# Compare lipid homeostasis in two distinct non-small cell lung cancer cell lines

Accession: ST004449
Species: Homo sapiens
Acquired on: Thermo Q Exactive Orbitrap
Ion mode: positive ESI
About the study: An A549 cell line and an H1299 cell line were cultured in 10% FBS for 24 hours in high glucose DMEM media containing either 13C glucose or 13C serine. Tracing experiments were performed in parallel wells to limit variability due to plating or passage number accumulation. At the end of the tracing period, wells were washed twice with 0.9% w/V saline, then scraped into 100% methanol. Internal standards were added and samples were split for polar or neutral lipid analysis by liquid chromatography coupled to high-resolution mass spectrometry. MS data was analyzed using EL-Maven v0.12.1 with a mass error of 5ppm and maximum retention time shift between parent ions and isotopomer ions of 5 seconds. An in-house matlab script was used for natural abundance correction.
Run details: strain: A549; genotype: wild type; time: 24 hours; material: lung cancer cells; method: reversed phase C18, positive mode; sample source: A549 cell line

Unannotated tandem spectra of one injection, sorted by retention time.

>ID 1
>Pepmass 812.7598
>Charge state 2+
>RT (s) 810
m/z (Th),intensity
184.073,1.00
629.594,0.48
146.982,0.29
753.583,0.27
207.998,0.25
86.096,0.24
71.086,0.13
57.070,0.12
539.491,0.12
538.488,0.10
95.085,0.10
85.101,0.09
81.070,0.08
109.101,0.08
185.077,0.07
628.588,0.07
537.483,0.07
120.966,0.06
69.070,0.06
67.054,0.06
553.509,0.06
83.085,0.06
END

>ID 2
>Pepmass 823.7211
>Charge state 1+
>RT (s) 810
m/z (Th),intensity
184.073,1.00
86.096,0.11
640.628,0.05
END

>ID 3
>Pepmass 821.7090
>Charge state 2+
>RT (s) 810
m/z (Th),intensity
184.073,1.00
86.096,0.10
638.625,0.05
END

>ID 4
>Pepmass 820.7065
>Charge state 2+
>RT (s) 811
m/z (Th),intensity
184.073,1.00
185.077,0.11
86.096,0.08
264.268,0.07
END

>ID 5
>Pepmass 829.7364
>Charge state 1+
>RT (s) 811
m/z (Th),intensity
184.073,1.00
86.096,0.09
185.076,0.06
END

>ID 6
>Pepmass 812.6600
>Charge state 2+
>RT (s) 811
m/z (Th),intensity
184.073,1.00
629.594,0.50
207.998,0.37
57.070,0.25
146.981,0.24
86.096,0.24
753.588,0.23
539.492,0.16
95.085,0.16
71.085,0.15
538.489,0.13
185.076,0.10
81.070,0.10
120.966,0.09
628.588,0.09
85.101,0.08
553.511,0.07
69.070,0.07
274.301,0.06
83.085,0.06
537.483,0.06
67.054,0.05
END

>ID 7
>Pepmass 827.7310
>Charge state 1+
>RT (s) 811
m/z (Th),intensity
184.073,1.00
86.096,0.10
END

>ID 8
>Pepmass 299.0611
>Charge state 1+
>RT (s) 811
m/z (Th),intensity
285.028,1.00
283.049,0.59
299.063,0.41
268.995,0.19
91.057,0.17
73.047,0.11
227.041,0.10
267.018,0.10
273.059,0.09
57.902,0.06
59.021,0.05
END

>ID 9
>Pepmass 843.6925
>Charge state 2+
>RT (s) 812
m/z (Th),intensity
184.073,1.00
660.626,0.65
86.096,0.27
146.981,0.25
784.619,0.19
843.696,0.13
91.998,0.05
END

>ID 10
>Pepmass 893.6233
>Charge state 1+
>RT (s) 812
m/z (Th),intensity
652.598,1.00
776.591,0.66
146.981,0.39
86.096,0.33
184.073,0.26
835.660,0.21
628.595,0.10
505.602,0.06
671.471,0.06
652.487,0.06
END

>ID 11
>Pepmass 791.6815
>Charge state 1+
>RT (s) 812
m/z (Th),intensity
184.073,1.00
86.096,0.08
185.077,0.05
END

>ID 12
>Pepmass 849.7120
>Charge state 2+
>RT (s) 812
m/z (Th),intensity
666.645,1.00
184.073,0.50
146.982,0.46
86.096,0.40
578.522,0.40
95.085,0.40
790.642,0.33
576.506,0.33
81.070,0.25
83.085,0.25
550.488,0.24
109.101,0.23
69.070,0.19
71.085,0.19
575.501,0.17
97.101,0.16
121.101,0.16
549.487,0.16
85.101,0.15
67.054,0.15
135.117,0.13
577.518,0.13
END
